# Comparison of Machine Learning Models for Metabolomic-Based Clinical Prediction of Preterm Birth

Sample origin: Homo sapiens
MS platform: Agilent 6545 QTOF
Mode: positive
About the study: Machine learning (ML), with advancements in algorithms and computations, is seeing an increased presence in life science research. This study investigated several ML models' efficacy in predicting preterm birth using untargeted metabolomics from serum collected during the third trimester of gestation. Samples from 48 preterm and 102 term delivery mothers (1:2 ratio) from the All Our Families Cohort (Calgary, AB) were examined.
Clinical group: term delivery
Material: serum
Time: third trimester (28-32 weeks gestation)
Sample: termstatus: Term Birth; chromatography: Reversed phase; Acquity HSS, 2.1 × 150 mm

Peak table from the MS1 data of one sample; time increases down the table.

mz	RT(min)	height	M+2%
284.160	3.54	9.7e2	-
303.095	3.54	7.2e2	-
506.245	3.55	3.2e3	-
337.172	3.55	1.1e3	-
253.154	3.55	9.7e2	-
189.013	3.55	9.4e2	-
167.067	3.55	7.4e2	-
242.138	3.55	8.6e2	-
319.161	3.56	2.6e3	-
404.214	3.56	2.2e3	-
271.115	3.56	2.0e3	-
283.165	3.56	1.3e3	-
138.091	3.56	8.6e2	-
85.012	3.56	8.2e2	-
433.212	3.56	5.8e2	-
210.044	3.57	2.3e3	-
96.521	3.57	2.1e3	-
410.227	3.57	1.1e3	-
215.023	3.57	1.0e3	-
260.011	3.57	9.9e2	-
412.055	3.57	8.3e2	-
315.051	3.57	6.2e2	-
131.036	3.58	3.1e3	-
226.015	3.58	2.7e3	-
479.122	3.58	1.8e3	-
215.076	3.58	1.7e3	-
321.061	3.58	1.7e3	-
193.045	3.58	1.3e3	-
97.991	3.58	1.3e3	-
106.027	3.58	8.1e2	-
457.140	3.58	8.0e2	-
391.126	3.58	7.4e2	-
237.004	3.58	6.9e2	-
56.964	3.58	6.6e2	-
261.064	3.58	3.0e3	-
285.119	3.58	1.6e3	-
95.049	3.58	9.0e2	-
473.106	3.58	8.9e2	-
429.141	3.58	6.5e2	-
56.049	3.59	2.3e3	-
273.156	3.59	1.6e3	-
448.240	3.59	1.5e3	-
195.149	3.59	1.4e3	-
180.063	3.59	6.4e2	-
432.209	3.59	3.2e3	-
151.032	3.59	2.5e3	-
165.138	3.59	2.4e3	-
148.112	3.59	2.4e3	-
126.593	3.59	1.6e3	-
353.154	3.59	6.6e2	-
298.125	3.59	6.2e2	-
347.137	3.60	7.8e2	-
200.128	3.60	2.9e3	-
418.225	3.60	1.9e3	-
182.080	3.61	3.2e3	-
545.293	3.61	3.0e3	-
543.285	3.61	1.8e3	-
211.057	3.61	1.2e3	-
109.041	3.61	7.1e2	-
617.313	3.61	1.2e3	-
132.102	3.61	8.6e2	-
180.101	3.61	8.5e2	-
159.065	3.61	7.6e2	-
158.118	3.62	1.2e3	-
263.080	3.62	1.1e3	-
216.123	3.62	1.0e3	-
154.084	3.62	9.4e2	-
345.151	3.62	8.2e2	-
303.140	3.62	1.4e3	-
168.100	3.62	9.8e2	-
515.282	3.62	7.6e2	-
174.091	3.62	6.9e2	-
194.079	3.62	6.2e2	-
478.251	3.63	2.3e3	-
208.095	3.63	1.2e3	-
275.136	3.63	7.9e2	-
228.134	3.63	5.9e2	-
222.081	3.64	7.2e2	-
653.360	3.64	5.9e2	-
189.123	3.64	2.9e3	-
437.224	3.64	7.3e2	-
124.007	3.66	6.0e2	-
117.549	3.67	2.1e3	-
185.104	3.67	1.1e3	-
171.099	3.67	1.1e3	-
413.214	3.67	1.0e3	-
96.080	3.67	9.6e2	-
133.064	3.67	7.6e2	-
125.536	3.67	5.9e2	-
198.083	3.67	3.7e3	-
198.044	3.67	3.7e3	-
245.099	3.67	2.3e3	-
76.523	3.67	8.2e2	-
357.210	3.67	8.0e2	-
208.133	3.67	7.7e2	-
153.578	3.67	7.6e2	-
219.084	3.68	8.8e2	-
441.163	3.68	6.2e2	-
234.110	3.69	7.8e2	-
253.104	3.69	2.2e3	-
256.154	3.69	1.6e3	-
283.165	3.70	2.6e3	-
255.170	3.70	2.4e3	-
158.096	3.70	1.3e3	-
184.097	3.70	1.5e3	-
344.156	3.70	7.0e2	-
265.154	3.71	1.3e3	-
137.559	3.71	8.6e2	-
115.076	3.71	7.4e2	-
259.115	3.72	3.4e3	-
122.545	3.72	9.7e2	-
112.076	3.72	7.3e2	-
161.065	3.72	7.0e2	-
127.041	3.72	1.0e3	-
216.606	3.72	9.5e2	-
107.966	3.72	9.1e2	-
131.551	3.72	8.3e2	-
167.077	3.72	8.3e2	-
287.159	3.72	7.0e2	-
81.018	3.73	4.6e3	-
102.032	3.73	2.6e3	-
300.148	3.73	2.5e3	-
142.555	3.73	1.7e3	-
136.047	3.73	1.6e3	-
99.080	3.73	1.5e3	-
114.055	3.73	1.3e3	-
365.125	3.73	1.2e3	-
281.174	3.73	1.1e3	-
188.564	3.73	8.1e2	-
382.116	3.73	6.6e2	-
134.543	3.73	6.5e2	-
91.054	3.73	6.4e2	-
110.536	3.74	2.8e3	-
206.088	3.74	2.6e3	-
130.030	3.74	2.4e3	-
151.059	3.74	1.2e3	-
109.517	3.74	1.2e3	-
209.137	3.74	1.1e3	-
262.115	3.74	9.8e2	-
90.022	3.74	9.3e2	-
271.052	3.74	9.2e2	-
303.153	3.74	9.1e2	-
241.016	3.74	7.3e2	-
276.130	3.74	7.1e2	-
249.070	3.74	2.9e3	-
169.086	3.74	2.6e3	-
151.076	3.74	1.7e3	-
242.033	3.74	1.6e3	-
383.136	3.74	1.4e3	-
192.073	3.74	1.4e3	-
243.054	3.74	1.0e3	-
105.070	3.74	7.3e2	-
653.361	3.75	1.8e3	-
187.096	3.75	1.5e3	-
207.063	3.75	2.2e3	-
193.094	3.75	1.8e3	-
200.090	3.75	8.8e2	-
240.121	3.75	6.5e2	-
252.134	3.76	2.6e3	-
249.157	3.76	1.5e3	-
330.178	3.77	1.7e3	-
129.102	3.77	1.5e3	-
206.116	3.77	6.8e2	-
352.222	3.77	6.3e2	-
245.099	3.77	3.4e3	-
180.100	3.78	2.8e3	-
319.135	3.78	2.1e3	-
140.107	3.78	1.4e3	-
238.106	3.78	6.1e2	-
233.126	3.78	3.2e3	-
283.165	3.78	1.9e3	-
133.539	3.78	1.2e3	-
215.150	3.78	9.0e2	-
155.107	3.80	2.0e3	-
190.084	3.80	1.7e3	-
239.089	3.80	2.7e3	-
359.166	3.80	6.0e2	-
171.113	3.81	3.7e3	-
267.120	3.81	2.2e3	-
144.102	3.81	2.0e3	-
556.308	3.81	1.1e3	-
617.314	3.81	7.9e2	-
178.084	3.82	3.5e3	-
315.148	3.82	1.7e3	-
464.235	3.82	1.6e3	-
125.107	3.82	1.4e3	-
448.240	3.82	1.4e3	-
472.218	3.82	7.5e2	-
432.209	3.82	7.4e2	-
156.102	3.82	6.6e2	-
193.084	3.82	3.3e3	-
271.114	3.82	2.1e3	-
197.127	3.82	1.5e3	-
501.267	3.82	8.2e2	-
483.256	3.83	2.4e3	-
139.075	3.83	1.1e3	-
243.083	3.83	2.5e3	-
248.127	3.83	1.1e3	-
167.068	3.83	6.2e2	-
188.070	3.84	1.7e3	-
